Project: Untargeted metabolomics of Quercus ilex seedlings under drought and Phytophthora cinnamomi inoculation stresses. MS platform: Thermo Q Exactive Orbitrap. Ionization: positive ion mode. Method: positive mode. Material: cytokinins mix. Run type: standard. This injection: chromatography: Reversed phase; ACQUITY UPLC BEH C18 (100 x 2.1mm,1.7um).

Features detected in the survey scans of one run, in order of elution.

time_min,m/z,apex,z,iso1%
10.12,316.2115,2.3e5,-,-
10.12,227.1246,2.2e5,-,-
10.12,246.9889,1.8e5,-,-
10.13,263.1976,6.5e5,-,-
10.13,248.9371,2.5e5,-,-
10.13,414.2688,2.2e5,-,-
10.14,283.2240,7.8e5,-,-
10.14,428.3727,4.4e5,-,-
10.14,217.0679,2.2e5,-,-
10.14,174.0758,2.1e5,-,-
10.14,403.1904,2.1e5,-,-
10.14,110.0598,2.0e5,-,-
10.16,269.2471,2.7e5,-,-
10.16,424.3624,2.6e5,-,-
10.16,267.1199,2.6e5,-,-
10.16,164.1277,2.5e5,-,-
10.16,159.9690,2.5e5,-,-
10.16,172.0577,2.1e5,-,-
10.16,430.3211,2.0e5,-,-
10.16,304.9324,1.8e5,-,-
10.17,327.2502,4.6e5,-,-
10.17,485.1118,4.5e5,-,-
10.17,267.1929,3.6e5,-,-
10.17,164.9900,1.8e5,-,-
10.17,474.3477,1.7e5,-,-
10.18,235.2052,8.8e5,-,-
10.18,331.2238,8.4e5,-,-
10.18,402.2583,2.6e5,-,-
10.18,227.0886,2.4e5,-,-
10.18,170.9573,2.3e5,-,-
10.20,241.0288,2.8e5,-,-
10.20,139.9629,2.3e5,-,-
10.20,214.9885,1.8e5,-,-
10.21,375.2499,6.4e5,-,-
10.21,343.1876,2.7e5,-,-
10.21,85.9628,2.3e5,-,-
10.22,419.2763,5.6e5,-,-
10.22,253.2134,4.1e5,-,-
10.22,124.0755,2.4e5,-,-
10.22,346.9571,2.1e5,-,-
